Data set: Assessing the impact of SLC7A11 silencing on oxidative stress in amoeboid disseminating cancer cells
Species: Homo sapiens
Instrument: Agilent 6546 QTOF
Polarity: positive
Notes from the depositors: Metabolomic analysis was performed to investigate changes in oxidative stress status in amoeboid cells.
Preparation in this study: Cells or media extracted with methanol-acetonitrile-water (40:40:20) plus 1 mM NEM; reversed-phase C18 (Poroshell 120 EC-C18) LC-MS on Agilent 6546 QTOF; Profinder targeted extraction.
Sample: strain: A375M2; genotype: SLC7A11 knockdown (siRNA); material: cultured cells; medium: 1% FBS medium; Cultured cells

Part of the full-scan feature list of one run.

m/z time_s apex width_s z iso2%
291.093 644 1.7e4 6 - -
251.101 644 1.5e4 5 - -
301.111 644 1.2e4 5 - -
127.085 644 1.2e4 5 - -
113.070 644 1.0e4 6 - -
471.057 644 8.8e3 5 - -
897.058 644 8.3e3 7 - -
822.312 644 6.8e3 7 - -
873.630 644 6.7e3 10 - -
822.367 644 6.6e3 8 - -
229.153 644 6.1e3 4 - -
776.848 644 5.5e3 6 - -
996.396 644 5.4e3 8 - -
822.426 644 5.1e3 10 - -
428.227 645 1.0e4 4 2 -
395.104 645 9.3e3 14 - -
297.161 645 8.4e3 5 - -
334.115 645 7.8e3 4 - -
896.859 645 6.4e3 8 - -
873.698 645 6.0e3 13 - -
776.630 645 6.0e3 10 - -
833.463 645 5.4e3 4 - -
896.760 645 5.3e3 5 2 -
382.101 646 1.8e4 5 - -
396.891 646 6.9e3 11 - -
1012.723 646 5.9e3 5 - -
815.688 646 5.5e3 9 - -
176.979 646 5.4e3 24 - -
265.103 647 9.1e3 10 - -
304.885 648 7.6e3 18 - -
896.951 648 5.3e3 8 - -
260.184 650 1.4e4 4 - -
968.321 653 1.6e4 11 - -
1022.004 653 1.6e4 9 3 -
1023.390 653 1.4e4 16 - -
876.338 653 1.4e4 7 1 -
836.509 653 1.3e4 12 - -
836.642 653 1.2e4 7 - -
921.761 653 9.6e3 9 - -
970.847 653 9.5e3 27 - -
992.519 653 8.3e3 12 - -
837.463 653 7.6e3 4 - -
968.426 654 2.4e4 10 - -
920.007 654 2.1e4 7 - -
968.373 654 2.0e4 11 - -
968.260 654 1.8e4 8 - -
1082.299 654 1.8e4 10 - -
968.578 654 1.7e4 7 1 -
876.294 654 1.7e4 12 - -
968.634 654 1.7e4 14 1 -
920.105 654 1.7e4 11 1 -
1022.060 654 1.6e4 9 - -
876.153 654 1.5e4 4 - -
1082.124 654 1.5e4 9 - -
837.509 654 1.4e4 7 - -
876.386 654 1.4e4 7 - -
1082.061 654 1.4e4 11 - -
877.245 654 1.4e4 5 - -
1023.503 654 1.4e4 7 - -
921.206 654 1.3e4 9 2 -
919.903 654 1.3e4 12 - -
836.602 654 1.3e4 6 1 -
1023.285 654 1.2e4 10 3 -
1031.944 654 1.2e4 8 - -
836.554 654 1.1e4 5 - -
1082.473 654 1.1e4 9 1 -
1022.194 654 1.1e4 9 - -
1022.505 654 1.1e4 12 - -
977.741 654 1.0e4 14 - -
985.518 654 9.9e3 5 - -
920.316 654 9.6e3 7 - -
968.708 654 9.6e3 5 - -
922.307 654 9.6e3 4 - -
1149.811 654 9.5e3 4 - -
800.268 654 9.3e3 5 - -
928.749 654 9.3e3 8 - -
877.429 654 9.0e3 7 - -
1023.469 654 8.4e3 6 - -
978.945 654 8.3e3 9 - -
884.627 654 7.4e3 14 - -
968.532 655 2.2e4 7 1 -
968.479 655 2.0e4 9 1 -
1022.117 655 1.9e4 9 - -
1022.170 655 1.9e4 10 1 -
920.054 655 1.8e4 8 1 -
701.488 655 1.8e4 4 - -
101.070 655 1.7e4 5 - -
1082.240 655 1.7e4 11 - -
209.090 655 1.5e4 5 - -
919.954 655 1.5e4 9 2 -
920.157 655 1.5e4 10 1 -
1022.450 655 1.5e4 12 1 -
968.687 655 1.5e4 6 1 -
1082.177 655 1.4e4 10 - -
919.859 655 1.4e4 5 3 -
877.390 655 1.3e4 5 - -
920.256 655 1.3e4 10 1 -
968.738 655 1.2e4 10 1 -
1023.563 655 1.2e4 12 - -
1082.416 655 1.2e4 7 1 -
